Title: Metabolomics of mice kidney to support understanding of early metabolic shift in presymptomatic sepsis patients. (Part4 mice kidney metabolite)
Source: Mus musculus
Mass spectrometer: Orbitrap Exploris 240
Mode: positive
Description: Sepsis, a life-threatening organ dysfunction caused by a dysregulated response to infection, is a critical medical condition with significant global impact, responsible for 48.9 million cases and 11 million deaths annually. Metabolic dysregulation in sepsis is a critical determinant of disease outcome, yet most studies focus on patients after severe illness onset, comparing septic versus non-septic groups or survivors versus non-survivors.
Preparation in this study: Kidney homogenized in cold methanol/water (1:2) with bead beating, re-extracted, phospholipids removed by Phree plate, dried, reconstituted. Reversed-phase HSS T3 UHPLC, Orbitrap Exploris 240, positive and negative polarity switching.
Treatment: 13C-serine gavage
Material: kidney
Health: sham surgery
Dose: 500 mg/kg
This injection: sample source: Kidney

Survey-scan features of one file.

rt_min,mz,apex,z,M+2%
6.25,387.297,6.2e5,-,-
6.25,324.156,5.3e5,-,-
6.25,657.976,4.2e5,-,-
6.25,500.356,3.8e5,-,-
6.25,822.218,2.7e5,2,-
6.25,284.081,2.6e5,-,-
6.25,332.182,2.5e5,-,-
6.25,657.775,2.3e5,-,-
6.25,370.195,2.2e5,-,-
6.25,658.378,2.2e5,-,-
6.25,600.279,1.8e5,-,-
6.25,343.198,1.6e5,-,-
6.26,239.137,1.6e6,1,-
6.26,314.208,9.4e5,-,-
6.26,185.128,7.2e5,-,-
6.26,454.571,4.3e5,-,-
6.26,681.353,4.1e5,2,-
6.26,580.807,3.5e5,2,-
6.26,515.794,3.3e5,-,-
6.26,607.272,3.0e5,-,-
6.26,777.398,3.0e5,-,-
6.26,317.111,2.8e5,-,-
6.26,332.218,2.6e5,-,-
6.26,372.187,2.5e5,-,-
6.26,391.564,2.5e5,-,-
6.26,348.213,2.0e5,-,-
6.27,274.176,1.2e6,-,-
6.27,523.293,1.2e6,2,-
6.27,296.158,1.0e6,-,-
6.27,508.272,7.1e5,3,-
6.27,363.243,4.4e5,2,-
6.27,336.203,3.4e5,-,-
6.27,282.143,2.7e5,-,-
6.27,787.432,2.7e5,-,-
6.27,530.294,2.3e5,-,-
6.27,346.690,2.3e5,-,-
6.27,546.294,2.1e5,-,-
6.27,187.144,1.6e5,-,-
6.29,281.113,1.4e6,-,-
6.29,209.138,3.4e5,-,-
6.29,297.144,2.5e5,-,-
6.29,520.586,2.4e5,-,-
6.29,557.245,1.6e5,-,-
6.30,625.003,7.2e5,3,-
6.30,500.585,7.0e5,3,-
6.30,329.218,6.9e5,-,-
6.30,683.366,4.5e5,-,-
6.30,362.218,4.1e5,-,-
6.30,581.989,2.5e5,3,-
6.30,359.229,2.5e5,-,-
6.30,561.000,2.0e5,-,-
6.31,275.160,1.3e6,1,-
6.31,606.323,9.2e5,2,-
6.31,293.150,7.4e5,-,-
6.31,649.017,5.7e5,3,-
6.31,527.355,5.5e5,1,-
6.31,690.789,5.4e5,-,-
6.31,225.123,5.1e5,-,-
6.31,690.589,5.1e5,-,-
6.31,570.804,4.9e5,2,-
6.31,316.187,3.8e5,-,-
6.31,690.989,3.3e5,-,-
6.31,863.235,3.1e5,-,-
6.31,750.374,3.0e5,-,-
6.31,862.985,2.8e5,2,-
6.31,463.775,2.3e5,-,-
6.31,482.774,2.2e5,-,-
6.31,576.813,2.0e5,-,-
6.32,743.455,1.6e6,3,-
6.32,441.788,1.5e6,2,-
6.32,490.910,1.1e6,3,-
6.32,520.964,9.5e5,3,-
6.32,509.298,7.8e5,-,-
6.32,481.941,6.8e5,3,-
6.32,358.208,6.1e5,-,-
6.32,324.190,6.1e5,-,-
6.32,722.407,4.4e5,2,-
6.32,539.303,4.4e5,-,-
6.32,409.208,4.2e5,-,-
6.32,160.097,4.2e5,-,-
6.32,566.336,3.9e5,2,-
6.32,76.039,3.6e5,-,-
6.32,558.094,3.6e5,-,-
6.32,227.175,2.9e5,-,-
6.32,676.904,2.8e5,2,-
6.32,557.843,2.7e5,2,-
6.32,294.861,2.7e5,3,-
6.32,615.653,2.7e5,3,-
6.32,495.756,2.6e5,-,-
6.32,371.193,2.3e5,-,-
6.33,308.161,1.6e6,-,-
6.33,483.316,1.5e6,-,-
6.33,72.081,1.3e6,-,-
6.33,330.143,7.9e5,-,-
6.33,380.218,6.7e5,-,-
6.33,642.315,6.6e5,2,-
6.33,359.265,5.4e5,-,-
6.33,213.160,5.3e5,-,-
6.33,132.102,5.0e5,-,-
6.33,509.279,4.6e5,-,-
